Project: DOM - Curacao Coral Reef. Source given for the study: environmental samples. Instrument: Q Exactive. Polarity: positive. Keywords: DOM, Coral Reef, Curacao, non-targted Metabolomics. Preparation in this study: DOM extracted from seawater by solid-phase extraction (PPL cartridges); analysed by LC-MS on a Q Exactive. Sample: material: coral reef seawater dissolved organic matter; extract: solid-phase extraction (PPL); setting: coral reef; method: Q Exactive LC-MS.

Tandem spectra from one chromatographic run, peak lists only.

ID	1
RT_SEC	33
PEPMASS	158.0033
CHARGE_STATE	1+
m/z (Th)	relative abundance
78.9973	14
97.0077	42
106.9920	61
120.0238	1
125.0026	100
130.0081	2
148.0185	2
158.0030	2
$$$$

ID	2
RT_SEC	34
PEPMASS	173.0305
m/z (Th)	relative abundance
80.9929	2
97.0078	2
99.0034	12
104.0086	3
122.0193	65
132.0037	21
145.0354	1
150.0143	100
173.0303	2
$$$$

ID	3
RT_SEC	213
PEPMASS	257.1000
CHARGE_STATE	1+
m/z (Th)	relative abundance
93.0701	2
95.0493	2
95.0857	2
105.0700	2
109.0646	3
119.0857	2
123.0803	2
133.1013	2
147.0806	2
151.0753	3
161.0961	2
165.0549	2
165.0914	4
179.0703	4
179.1064	2
193.0858	4
193.1229	2
211.0951	2
221.0814	3
239.0928	3
240.1237	3
257.1001	100
$$$$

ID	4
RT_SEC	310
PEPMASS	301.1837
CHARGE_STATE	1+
m/z (Th)	relative abundance
81.0701	16
83.0858	9
93.0700	12
95.0856	21
105.0699	13
107.0856	14
109.0648	10
109.1012	12
119.0856	18
123.0804	11
133.1012	14
143.0162	16
163.0753	15
165.0910	11
175.1480	16
177.0910	16
181.0863	11
191.0703	9
195.1015	9
205.0863	15
223.0956	15
301.1853	100
$$$$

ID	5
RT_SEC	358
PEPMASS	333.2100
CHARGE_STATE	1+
m/z (Th)	relative abundance
81.0701	10
83.0857	6
93.0701	5
95.0857	12
97.1013	7
105.0700	6
107.0855	7
109.1013	9
119.0857	10
133.1010	6
147.1168	5
157.1011	4
165.0911	5
189.1635	7
227.1075	4
269.1537	5
287.1293	5
287.1649	6
289.2354	6
297.1484	5
315.1598	10
333.2139	100
$$$$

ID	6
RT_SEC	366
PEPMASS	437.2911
m/z (Th)	relative abundance
89.0598	100
107.0858	33
109.0651	39
133.0861	68
135.0811	34
171.1175	34
173.0961	48
197.1338	34
215.1080	33
253.1240	34
267.1386	34
271.1350	38
285.1499	38
295.1342	47
313.1448	42
341.1401	42
355.1557	34
359.1497	52
373.1624	51
391.1790	34
401.1553	48
419.1734	34
$$$$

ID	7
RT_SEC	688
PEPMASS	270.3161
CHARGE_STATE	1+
m/z (Th)	relative abundance
85.1010	1
89.0600	1
270.3157	100
$$$$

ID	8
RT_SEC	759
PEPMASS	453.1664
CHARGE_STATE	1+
m/z (Th)	relative abundance
371.1633	11
385.1787	100
403.1902	1
$$$$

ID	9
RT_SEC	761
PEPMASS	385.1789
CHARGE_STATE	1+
m/z (Th)	relative abundance
95.0854	2
143.8656	2
324.3266	53
341.8350	2
385.1786	100
$$$$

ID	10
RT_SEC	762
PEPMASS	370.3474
m/z (Th)	relative abundance
324.3265	2
325.3296	17
338.2838	1
370.3472	100
$$$$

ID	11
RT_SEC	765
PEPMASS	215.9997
m/z (Th)	relative abundance
87.9771	100
99.9712	1
173.9887	63
$$$$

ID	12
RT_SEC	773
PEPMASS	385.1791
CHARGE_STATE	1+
m/z (Th)	relative abundance
97.6121	2
137.3282	2
138.5081	3
323.5693	3
324.3265	75
385.1787	100
$$$$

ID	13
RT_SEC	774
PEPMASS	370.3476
m/z (Th)	relative abundance
118.0863	1
324.3262	2
325.3297	21
370.3472	100
$$$$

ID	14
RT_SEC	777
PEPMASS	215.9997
m/z (Th)	relative abundance
87.9772	100
91.0624	1
173.9889	61
175.0980	1
215.9994	1
$$$$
